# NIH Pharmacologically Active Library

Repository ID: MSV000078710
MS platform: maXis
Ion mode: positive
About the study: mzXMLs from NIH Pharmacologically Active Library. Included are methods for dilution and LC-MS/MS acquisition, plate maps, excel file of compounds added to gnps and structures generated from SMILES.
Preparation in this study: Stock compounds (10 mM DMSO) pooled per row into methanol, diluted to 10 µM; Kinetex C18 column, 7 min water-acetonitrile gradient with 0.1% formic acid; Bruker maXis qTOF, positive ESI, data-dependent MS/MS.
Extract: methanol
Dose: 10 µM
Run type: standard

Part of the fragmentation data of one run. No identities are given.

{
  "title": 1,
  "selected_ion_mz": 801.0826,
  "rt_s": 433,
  "Mz": [218.999,220.988,329.110,331.107,375.177,407.148,459.274,537.395,538.382,543.373,543.876,544.376,544.865,678.347,679.369,749.366,751.353,753.364],
  "height": [421,390,385,367,385,408,309,569,300,999,399,336,421,305,291,515,632,421]
}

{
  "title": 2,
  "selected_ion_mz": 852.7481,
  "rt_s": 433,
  "Mz": [111.083,115.019,139.117,143.016,145.012,161.032,184.167,199.103,255.250,303.306,329.215,355.230,365.249,370.122,442.164,537.391,705.356,809.571],
  "height": [128,355,182,999,119,128,119,125,137,286,286,140,158,140,143,161,122,128]
}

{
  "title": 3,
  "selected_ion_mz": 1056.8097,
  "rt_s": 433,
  "Mz": [537.393,538.396,539.395,540.396,541.397,543.370,543.867,544.370],
  "height": [999,873,492,131,30,26,21,23]
}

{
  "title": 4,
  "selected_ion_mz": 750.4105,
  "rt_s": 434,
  "Mz": [212.089,219.130,282.015,471.142,537.387,631.419,651.486,693.349,694.345,695.362,709.378,710.147,710.381,711.291,711.385,712.388,713.375,713.408],
  "height": [60,66,60,84,86,64,61,218,73,122,999,60,607,63,475,202,100,63]
}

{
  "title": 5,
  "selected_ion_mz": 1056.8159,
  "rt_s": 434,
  "Mz": [537.393,538.397,539.395,540.395,541.394,543.370],
  "height": [999,959,464,151,33,22]
}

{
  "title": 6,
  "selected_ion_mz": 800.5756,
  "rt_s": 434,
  "Mz": [170.979,182.130,216.979,218.999,233.009,234.949,235.005,329.108,435.140,537.396,538.399,543.366,543.868,544.380,544.876,750.362,751.359,752.341],
  "height": [411,425,553,517,468,432,439,957,496,517,503,971,638,850,701,999,602,453]
}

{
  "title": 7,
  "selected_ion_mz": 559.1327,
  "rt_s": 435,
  "Mz": [103.040,108.084,146.059,152.029,207.027,223.061,225.119,227.031,248.986,267.018,276.924,283.166,285.011,287.003,403.161,489.308,534.348,557.422],
  "height": [792,905,999,886,829,867,754,905,754,829,943,886,773,829,735,773,735,810]
}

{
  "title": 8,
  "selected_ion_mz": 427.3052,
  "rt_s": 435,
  "Mz": [95.107,102.092,134.970,150.023,152.098,186.122,210.126,324.321,335.283,341.121,350.180,361.053,368.259,384.254,386.250,395.078,424.383,427.300],
  "height": [228,268,309,221,275,228,241,228,235,255,248,235,235,402,215,416,268,999]
}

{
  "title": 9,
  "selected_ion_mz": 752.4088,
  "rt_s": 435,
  "Mz": [195.113,237.170,487.180,537.399,631.432,632.424,654.315,693.334,694.355,695.358,696.349,709.382,710.381,710.451,711.372,712.381,713.387,749.505],
  "height": [102,107,128,183,105,103,110,189,260,175,121,999,465,126,818,317,119,141]
}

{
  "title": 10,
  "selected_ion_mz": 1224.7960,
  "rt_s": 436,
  "Mz": [240.958,409.142,410.149,411.142,412.165,536.716,537.393,538.384,562.348,577.330,578.338,579.331,580.336,581.373,709.385,710.373,711.372,712.382],
  "height": [147,69,67,128,50,38,53,52,40,999,394,581,165,60,269,127,145,77]
}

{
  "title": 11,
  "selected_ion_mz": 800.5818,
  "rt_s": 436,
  "Mz": [180.949,218.994,220.988,252.961,277.052,329.103,331.106,375.183,421.148,459.276,537.392,538.401,543.370,543.879,544.373,544.871,679.337,749.359],
  "height": [557,380,536,411,442,708,473,427,370,520,510,385,661,525,603,702,380,999]
}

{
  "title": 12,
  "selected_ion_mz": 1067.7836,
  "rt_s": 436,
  "Mz": [143.017,151.154,158.955,161.027,263.187,310.019,336.086,537.389,538.388,539.398,548.389,551.244,552.418,553.358,554.371,555.376,555.502,731.403],
  "height": [172,133,113,172,128,120,141,410,190,120,141,115,182,999,553,261,115,128]
}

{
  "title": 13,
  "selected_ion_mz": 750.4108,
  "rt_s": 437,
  "Mz": [240.965,243.126,333.086,521.222,536.509,653.310,654.317,667.037,693.337,694.343,695.348,696.337,709.379,710.379,711.377,712.382,713.393,748.441],
  "height": [58,59,66,60,80,111,107,61,260,166,132,80,999,454,403,183,82,61]
}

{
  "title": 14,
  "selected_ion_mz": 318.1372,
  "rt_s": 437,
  "Mz": [83.086,106.054,114.009,118.921,121.060,134.106,141.019,144.079,144.961,145.060,146.073,161.095,163.092,178.121,198.991,229.084,245.070,264.028],
  "height": [337,262,422,224,278,256,999,224,460,272,262,679,219,294,230,289,235,256]
}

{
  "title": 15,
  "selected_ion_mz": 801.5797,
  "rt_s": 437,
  "Mz": [180.941,216.981,218.981,236.957,329.106,331.099,375.170,375.205,459.265,459.780,509.145,538.402,543.371,543.876,544.374,747.365,749.367,751.355],
  "height": [616,827,472,539,655,599,560,549,505,466,605,649,644,932,777,461,999,777]
}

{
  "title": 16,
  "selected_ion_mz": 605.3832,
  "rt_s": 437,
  "Mz": [130.024,158.870,171.112,247.027,296.142,304.083,329.113,358.961,366.215,421.366,458.782,537.393,538.403,539.397,545.364,595.125,603.335,603.444],
  "height": [139,103,147,106,136,161,134,109,150,106,136,437,334,159,136,106,114,999]
}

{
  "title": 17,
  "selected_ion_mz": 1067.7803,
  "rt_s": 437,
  "Mz": [135.109,143.016,371.091,388.204,420.954,464.289,482.214,514.806,537.392,538.397,551.412,552.361,553.364,554.262,554.377,555.365,605.277,1064.414],
  "height": [199,250,199,194,194,287,199,282,518,278,361,222,999,217,476,527,194,204]
}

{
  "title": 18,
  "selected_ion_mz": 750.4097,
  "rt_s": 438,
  "Mz": [62.089,221.079,335.072,387.204,465.220,487.176,489.186,538.421,653.319,655.315,693.351,694.367,695.337,696.333,709.380,710.383,711.380,712.378],
  "height": [78,74,88,69,70,79,68,77,175,106,368,102,91,96,999,387,437,214]
}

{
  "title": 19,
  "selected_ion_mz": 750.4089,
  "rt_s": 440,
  "Mz": [143.018,331.149,387.206,442.314,537.394,538.403,631.425,655.317,693.344,693.409,694.354,695.336,709.379,710.384,711.377,712.367,713.385,713.716],
  "height": [88,119,109,82,126,80,99,72,190,95,194,119,999,579,571,235,94,74]
}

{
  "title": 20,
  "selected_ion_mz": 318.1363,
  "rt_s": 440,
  "Mz": [88.033,103.058,106.050,107.048,108.855,114.008,116.006,119.080,126.951,141.021,143.021,144.022,150.125,161.101,178.124,224.999,235.998,247.131],
  "height": [142,145,124,109,119,266,226,124,112,999,251,129,147,112,145,112,147,145]
}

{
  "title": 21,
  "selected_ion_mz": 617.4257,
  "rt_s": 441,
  "Mz": [168.936,192.972,196.943,240.958,241.961,242.958,257.210,348.138,401.142,409.147,411.149,412.159,487.500,529.456,577.331,578.336,579.335,617.421],
  "height": [219,158,141,913,245,242,161,161,150,679,225,161,144,147,613,446,397,999]
}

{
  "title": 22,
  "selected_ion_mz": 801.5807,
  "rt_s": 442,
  "Mz": [164.953,234.956,234.982,375.182,403.151,509.155,537.402,543.369,543.873,544.865,677.336,679.333,681.327,749.359,750.375,751.340,751.347,752.365],
  "height": [248,298,248,425,237,379,259,999,326,312,351,255,276,609,326,432,439,330]
}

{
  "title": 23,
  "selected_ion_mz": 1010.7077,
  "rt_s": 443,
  "Mz": [496.293,497.294,498.302,537.393,538.398,539.395,540.403],
  "height": [454,131,40,999,360,99,40]
}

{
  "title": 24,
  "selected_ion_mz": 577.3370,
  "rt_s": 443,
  "Mz": [89.104,143.015,168.937,170.930,175.097,178.929,186.949,196.949,240.957,242.960,343.180,409.137,410.155,411.117,457.334,515.327,574.396,575.393],
  "height": [270,283,792,471,276,276,308,302,999,339,295,352,490,276,320,295,704,484]
}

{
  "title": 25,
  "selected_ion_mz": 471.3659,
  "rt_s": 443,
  "Mz": [147.110,150.136,151.069,156.085,174.038,175.097,210.958,233.035,239.176,250.061,286.165,306.122,307.120,318.771,362.186,363.184,469.287,471.359],
  "height": [112,112,112,125,139,112,123,123,112,732,115,716,136,120,898,198,190,999]
}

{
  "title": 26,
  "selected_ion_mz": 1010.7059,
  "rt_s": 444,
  "Mz": [143.014,496.292,497.296,498.291,537.393,538.397,539.393,540.396],
  "height": [26,548,220,35,999,377,116,37]
}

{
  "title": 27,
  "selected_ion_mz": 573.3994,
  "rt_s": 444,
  "Mz": [109.099,143.015,161.025,186.945,187.152,199.095,240.960,267.103,356.045,367.908,386.872,397.304,496.293,517.434,522.358,571.362,571.866,573.397],
  "height": [110,337,96,150,112,99,131,134,96,166,96,131,107,102,115,96,139,999]
}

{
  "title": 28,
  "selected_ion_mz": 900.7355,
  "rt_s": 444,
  "Mz": [93.068,109.101,128.102,133.102,143.015,147.113,149.130,163.151,165.130,173.132,175.148,176.151,193.161,208.170,211.167,228.195,244.188,329.212],
  "height": [312,336,332,344,545,501,458,699,344,529,691,355,612,320,722,999,446,509]
}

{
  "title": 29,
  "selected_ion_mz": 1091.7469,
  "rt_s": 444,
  "Mz": [115.019,143.015,240.960,241.959,242.954,329.219,409.143,410.147,411.141,411.209,532.313,537.390,577.336,578.338,579.329,580.329,581.330,621.361],
  "height": [46,74,179,56,140,49,397,98,257,42,42,47,999,375,602,182,76,42]
}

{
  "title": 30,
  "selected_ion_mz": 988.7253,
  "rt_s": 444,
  "Mz": [161.023,179.174,261.041,332.222,333.355,361.757,362.187,364.195,418.254,429.384,474.311,474.418,479.273,534.427,537.393,538.406,539.401,855.894],
  "height": [416,401,379,356,424,348,939,477,939,356,999,371,401,386,674,363,484,416]
}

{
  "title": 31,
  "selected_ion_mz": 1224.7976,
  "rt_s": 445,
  "Mz": [186.954,190.171,240.960,409.145,410.156,411.142,457.785,537.398,538.401,575.977,577.332,578.334,579.332,580.335,709.381,710.381,711.377,712.385],
  "height": [50,54,150,284,50,150,55,140,83,56,999,367,511,234,338,177,161,82]
}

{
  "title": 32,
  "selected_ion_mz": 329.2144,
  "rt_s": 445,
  "Mz": [104.909,107.015,116.927,120.996,134.940,135.940,144.937,148.940,162.935,164.928,167.017,178.926,180.944,181.049,182.942,218.976,220.970,231.001],
  "height": [489,281,401,297,614,245,593,385,557,999,276,421,489,260,702,276,359,255]
}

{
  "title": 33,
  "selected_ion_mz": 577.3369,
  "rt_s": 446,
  "Mz": [45.032,101.059,147.073,168.934,198.943,222.949,240.958,242.958,243.956,275.132,291.159,404.858,409.139,410.143,411.132,537.426,539.958,577.340],
  "height": [361,395,312,576,333,534,999,909,264,278,270,278,305,319,527,278,278,506]
}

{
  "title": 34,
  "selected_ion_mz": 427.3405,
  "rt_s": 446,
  "Mz": [53.966,149.130,152.997,157.084,171.104,233.230,238.115,275.277,300.184,319.731,345.229,351.332,355.219,385.136,409.315,424.317,425.339,427.336],
  "height": [434,456,565,402,358,445,271,315,434,510,391,565,348,315,358,413,467,999]
}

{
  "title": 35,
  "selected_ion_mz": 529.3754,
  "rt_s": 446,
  "Mz": [104.999,109.865,115.020,120.087,123.121,142.956,143.015,144.017,149.091,163.113,164.948,185.129,190.102,193.155,219.021,219.177,297.280,519.886],
  "height": [815,224,328,263,229,278,999,273,219,283,288,224,224,243,219,219,283,268]
}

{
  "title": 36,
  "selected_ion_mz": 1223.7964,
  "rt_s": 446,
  "Mz": [240.957,409.146,410.151,411.139,414.158,537.392,538.398,539.398,577.332,578.337,579.332,580.332,582.339,694.353,709.378,710.371,711.384,712.377],
  "height": [113,189,43,111,62,137,69,53,999,300,459,193,57,54,281,145,141,110]
}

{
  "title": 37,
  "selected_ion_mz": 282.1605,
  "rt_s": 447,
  "Mz": [120.055,120.090,123.080,125.047,133.073,146.066,147.076,151.056,169.087,180.081,181.083,182.063,184.106,197.085,212.118,221.102,226.096,229.177],
  "height": [567,192,380,212,232,208,200,212,224,228,212,236,264,292,200,200,999,208]
}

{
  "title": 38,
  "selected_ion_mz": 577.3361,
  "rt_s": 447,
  "Mz": [101.095,143.013,168.937,186.946,201.037,209.002,222.949,240.957,241.964,242.953,409.143,410.137,411.149,475.337,519.296,535.413,574.381,577.339],
  "height": [204,325,388,446,233,242,209,999,209,470,567,204,228,281,194,209,209,664]
}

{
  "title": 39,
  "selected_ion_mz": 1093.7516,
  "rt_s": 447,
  "Mz": [143.021,240.956,242.959,243.956,329.216,409.140,410.146,411.144,412.154,415.171,499.482,541.628,577.333,578.337,579.333,580.336,581.332,618.353],
  "height": [73,289,107,71,67,315,81,226,75,64,70,62,999,395,958,329,142,67]
}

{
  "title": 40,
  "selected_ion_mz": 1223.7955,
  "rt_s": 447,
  "Mz": [110.059,240.955,242.955,314.214,409.145,410.145,411.145,537.394,577.331,578.157,578.337,579.329,580.330,581.333,709.378,710.387,711.374,712.386],
  "height": [47,100,88,49,162,51,170,203,999,50,265,478,125,67,250,196,193,91]
}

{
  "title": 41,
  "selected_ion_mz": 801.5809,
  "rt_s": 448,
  "Mz": [218.995,261.042,289.060,329.101,460.272,509.147,537.392,543.371,543.650,543.867,544.377,544.867,545.368,574.339,677.326,749.364,750.357,753.368],
  "height": [273,250,277,321,267,348,604,972,267,999,476,327,290,253,257,709,267,273]
}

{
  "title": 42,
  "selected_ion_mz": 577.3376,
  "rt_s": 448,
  "Mz": [101.063,150.929,170.937,186.930,208.056,224.948,240.959,242.954,378.853,409.137,410.148,411.144,411.193,412.126,427.344,430.121,540.419,575.381],
  "height": [202,149,191,156,175,168,999,408,160,183,320,397,156,149,191,153,156,179]
}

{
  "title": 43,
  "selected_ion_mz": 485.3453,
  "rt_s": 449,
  "Mz": [95.082,111.078,147.119,185.099,186.091,198.135,230.121,246.095,263.268,341.713,355.327,362.101,378.311,414.238,467.412,483.372,483.670,485.341],
  "height": [85,82,85,93,117,82,100,87,72,106,74,74,76,72,93,100,98,999]
}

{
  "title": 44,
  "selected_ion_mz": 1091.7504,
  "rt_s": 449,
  "Mz": [143.016,236.805,240.959,242.954,243.960,327.835,409.144,410.147,411.140,412.136,537.392,575.550,577.331,577.529,578.329,579.326,580.334,618.352],
  "height": [102,65,225,97,109,63,349,214,72,97,90,62,999,97,276,622,92,72]
}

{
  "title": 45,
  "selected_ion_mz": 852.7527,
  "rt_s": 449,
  "Mz": [92.884,115.022,143.015,152.137,161.021,243.116,252.962,288.130,330.214,331.083,338.336,339.113,339.280,367.026,429.292,537.393,544.373,807.627],
  "height": [133,176,999,148,306,142,136,133,142,139,215,200,279,145,139,318,127,164]
}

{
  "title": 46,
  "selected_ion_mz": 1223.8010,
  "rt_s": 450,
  "Mz": [240.958,241.967,406.381,409.144,410.149,411.145,493.835,537.393,538.386,577.334,578.334,579.332,580.333,581.332,709.378,710.384,711.381,712.383],
  "height": [72,48,51,158,136,64,49,67,101,999,336,485,94,59,238,96,120,95]
}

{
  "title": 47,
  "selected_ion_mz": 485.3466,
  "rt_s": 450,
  "Mz": [105.078,109.105,155.060,165.048,196.115,197.133,213.117,219.118,243.201,323.039,329.105,355.162,355.335,376.220,443.219,471.254,482.485,483.378],
  "height": [865,807,884,884,730,999,673,826,692,807,903,788,865,711,749,711,845,730]
}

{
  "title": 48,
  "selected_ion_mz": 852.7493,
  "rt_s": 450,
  "Mz": [93.072,104.995,143.014,145.020,161.023,212.194,298.359,321.302,323.193,329.208,331.204,338.337,339.286,340.293,355.076,537.393,539.385,764.976],
  "height": [223,194,999,430,464,207,198,211,211,405,198,253,430,261,232,291,198,198]
}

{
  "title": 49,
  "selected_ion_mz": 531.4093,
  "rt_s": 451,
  "Mz": [103.096,105.001,115.019,116.097,121.152,133.025,143.015,161.023,178.020,186.057,252.023,263.274,301.227,403.194,433.266,491.345,529.366,529.374],
  "height": [140,651,251,126,175,140,999,292,152,126,140,184,149,134,196,137,126,348]
}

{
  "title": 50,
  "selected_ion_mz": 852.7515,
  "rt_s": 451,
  "Mz": [66.896,89.006,114.096,115.070,133.092,143.015,144.019,152.157,161.024,243.958,329.209,337.112,338.345,338.378,399.319,537.403,539.408,544.347],
  "height": [173,152,156,173,152,999,173,169,259,190,515,273,387,162,162,335,176,183]
}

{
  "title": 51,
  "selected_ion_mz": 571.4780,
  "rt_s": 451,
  "Mz": [115.019,119.045,133.039,143.015,145.012,158.931,159.076,229.159,247.237,264.232,306.194,312.298,363.270,364.264,415.452,435.232,568.834,569.309],
  "height": [347,239,317,999,245,317,263,281,317,245,269,245,257,233,353,269,251,287]
}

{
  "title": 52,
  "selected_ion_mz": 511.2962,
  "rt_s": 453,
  "Mz": [59.888,75.882,77.959,80.923,89.005,105.000,115.020,133.032,143.016,161.025,161.126,217.181,227.196,275.118,428.811,487.294,508.340,511.295],
  "height": [59,62,58,62,138,174,330,171,999,227,51,51,51,87,51,51,57,77]
}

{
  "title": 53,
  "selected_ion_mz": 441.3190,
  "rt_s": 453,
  "Mz": [131.086,146.931,149.135,157.079,172.103,203.168,213.152,222.000,223.090,236.114,238.998,300.291,340.292,345.259,424.347,438.280,438.393,441.319],
  "height": [216,257,251,286,228,240,240,269,286,280,321,280,234,216,228,234,275,999]
}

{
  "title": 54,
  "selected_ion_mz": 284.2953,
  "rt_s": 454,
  "Mz": [102.091,114.081,116.111,118.061,126.120,128.068,143.082,149.130,150.089,168.015,172.104,184.113,185.127,199.125,210.129,211.125,226.159,232.865],
  "height": [999,444,596,484,484,474,464,676,474,495,474,535,474,848,888,484,464,515]
}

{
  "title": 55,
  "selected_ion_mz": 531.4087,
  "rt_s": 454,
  "Mz": [104.999,115.022,116.024,133.030,143.014,144.019,159.003,161.029,219.206,235.106,251.042,252.055,307.110,363.164,385.154,455.395,486.380,529.352],
  "height": [884,172,180,168,999,483,176,319,164,201,176,201,217,418,344,184,168,332]
}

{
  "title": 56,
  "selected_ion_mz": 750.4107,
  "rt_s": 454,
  "Mz": [315.070,387.195,447.142,487.173,488.202,631.412,631.455,632.425,654.311,693.349,694.353,695.352,709.379,710.381,711.379,711.464,712.376,748.850],
  "height": [66,60,62,53,56,54,56,59,54,211,86,121,999,415,619,56,262,52]
}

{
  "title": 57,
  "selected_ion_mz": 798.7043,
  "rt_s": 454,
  "Mz": [115.020,143.016,161.025,162.031,163.151,284.293,329.098,329.210,331.118,333.140,459.277,460.280,543.364,543.866,544.367,677.331,749.365,751.351],
  "height": [247,999,224,203,165,755,283,348,188,190,183,198,450,198,219,209,281,286]
}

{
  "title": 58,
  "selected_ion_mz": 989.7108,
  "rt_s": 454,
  "Mz": [143.016,161.026,251.045,252.047,307.108,308.113,329.214,363.171,364.174,365.177,419.231,420.237,475.292,479.266,480.273,519.256,537.393,538.395],
  "height": [299,108,150,108,488,87,165,955,293,77,490,225,271,648,188,69,999,286]
}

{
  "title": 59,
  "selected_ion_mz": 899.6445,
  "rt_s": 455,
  "Mz": [170.095,173.141,175.142,228.193,232.158,241.178,292.958,377.974,385.236,415.167,424.227,537.392,538.396,539.376,548.660,703.469,807.510,808.019],
  "height": [63,53,59,54,56,54,63,51,71,51,53,999,289,246,60,71,57,59]
}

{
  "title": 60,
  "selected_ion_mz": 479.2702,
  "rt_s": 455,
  "Mz": [125.087,157.034,170.100,175.074,238.751,251.046,252.049,270.061,288.168,299.074,308.105,355.785,364.184,448.038,463.278,464.229,477.321,479.263],
  "height": [49,54,42,65,54,220,149,38,51,47,112,43,53,45,43,46,46,999]
}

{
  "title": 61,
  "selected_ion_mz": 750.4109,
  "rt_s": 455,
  "Mz": [297.102,387.215,401.186,631.404,632.429,653.315,654.312,655.309,693.347,694.351,695.348,696.341,709.376,710.381,711.382,712.384,713.386,750.402],
  "height": [77,81,61,62,65,120,57,60,253,107,165,80,999,742,574,298,56,61]
}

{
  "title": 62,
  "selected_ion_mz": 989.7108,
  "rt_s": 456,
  "Mz": [143.016,144.019,161.022,251.043,252.051,307.108,308.114,329.213,363.170,364.169,365.174,419.231,420.232,475.291,479.261,480.272,537.393,538.397],
  "height": [253,81,79,101,68,278,132,131,999,171,49,367,95,182,393,139,697,197]
}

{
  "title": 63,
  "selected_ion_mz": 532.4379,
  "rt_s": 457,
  "Mz": [104.999,106.999,114.882,133.030,143.013,144.020,145.008,147.064,161.033,169.193,252.053,263.801,336.816,345.229,363.165,385.179,493.365,530.455],
  "height": [962,323,323,323,999,422,292,341,329,292,434,298,304,316,453,453,341,316]
}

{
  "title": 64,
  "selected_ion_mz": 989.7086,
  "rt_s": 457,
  "Mz": [115.024,143.015,251.045,252.046,302.194,307.108,308.113,329.211,363.169,364.172,419.230,420.229,421.239,475.298,476.304,479.262,519.245,537.396],
  "height": [54,277,140,76,55,420,132,115,999,224,401,221,56,205,169,70,56,87]
}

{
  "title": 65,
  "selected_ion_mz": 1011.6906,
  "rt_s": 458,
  "Mz": [105.001,188.071,226.945,359.871,362.924,385.300,393.118,495.252,496.294,497.280,498.268,528.819,537.178,537.321,537.393,538.395,539.395,540.373],
  "height": [29,26,35,25,27,31,33,45,26,113,67,27,38,28,999,352,113,43]
}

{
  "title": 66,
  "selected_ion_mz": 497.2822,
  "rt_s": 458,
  "Mz": [113.080,161.093,184.094,215.182,282.911,330.805,337.291,380.762,385.245,386.156,388.860,408.832,441.215,441.904,442.219,444.809,495.258,497.277],
  "height": [342,215,184,215,237,197,223,193,188,241,193,250,959,219,421,193,324,999]
}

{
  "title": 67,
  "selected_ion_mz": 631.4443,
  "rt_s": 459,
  "Mz": [108.083,110.094,111.101,127.122,128.129,155.961,158.958,220.956,279.786,312.213,345.072,345.137,346.078,347.072,348.073,349.070,355.067,631.438],
  "height": [106,157,108,376,106,102,102,118,102,159,999,181,191,800,124,138,110,714]
}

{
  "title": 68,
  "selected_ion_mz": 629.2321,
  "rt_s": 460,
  "Mz": [79.033,96.088,101.063,105.062,110.092,127.119,193.991,207.023,209.024,225.039,226.055,227.031,259.108,345.073,347.073,355.064,626.309,627.388],
  "height": [305,406,322,260,508,327,271,265,254,598,299,316,322,999,293,406,339,305]
}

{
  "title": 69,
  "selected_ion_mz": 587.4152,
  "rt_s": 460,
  "Mz": [101.059,114.132,131.069,233.226,256.236,273.252,324.187,376.196,430.691,519.262,520.277,521.287,527.359,553.879,570.504,584.416,585.395,587.408],
  "height": [122,109,127,117,148,114,130,107,127,182,107,114,109,112,114,104,130,999]
}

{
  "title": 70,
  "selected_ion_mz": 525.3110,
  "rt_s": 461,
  "Mz": [72.995,125.984,129.987,184.886,229.156,252.105,253.194,270.218,270.274,275.121,276.113,332.124,382.286,389.248,390.227,481.350,523.400,525.307],
  "height": [544,410,375,401,910,357,428,366,375,571,722,553,401,357,437,785,357,999]
}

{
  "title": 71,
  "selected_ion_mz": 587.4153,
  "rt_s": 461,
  "Mz": [88.025,105.003,125.061,130.162,133.089,141.013,143.015,175.079,189.118,213.108,399.382,416.190,432.267,520.256,529.331,541.388,555.741,587.411],
  "height": [148,176,176,194,184,145,173,166,180,148,148,141,152,176,141,155,169,999]
}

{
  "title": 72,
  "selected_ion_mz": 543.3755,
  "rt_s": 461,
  "Mz": [55.953,117.070,127.058,150.983,157.086,162.936,175.938,204.976,227.118,273.052,329.112,363.178,376.942,404.145,504.324,525.305,540.399,541.408],
  "height": [531,520,489,500,584,871,500,616,489,563,956,637,637,669,829,500,733,999]
}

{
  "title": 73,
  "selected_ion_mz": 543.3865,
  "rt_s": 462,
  "Mz": [104.893,107.052,134.941,166.923,180.943,180.961,219.024,220.987,223.001,238.974,248.858,271.028,289.065,293.157,329.104,363.152,540.403,543.381],
  "height": [133,163,209,133,209,152,147,206,130,149,130,130,182,157,155,141,244,999]
}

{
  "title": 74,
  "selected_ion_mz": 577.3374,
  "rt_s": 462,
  "Mz": [68.930,162.956,174.998,206.152,211.123,213.112,218.071,240.959,241.960,242.955,243.967,267.035,277.001,298.312,409.145,410.155,479.192,574.424],
  "height": [253,271,349,283,313,295,277,999,427,987,355,259,337,271,662,289,361,433]
}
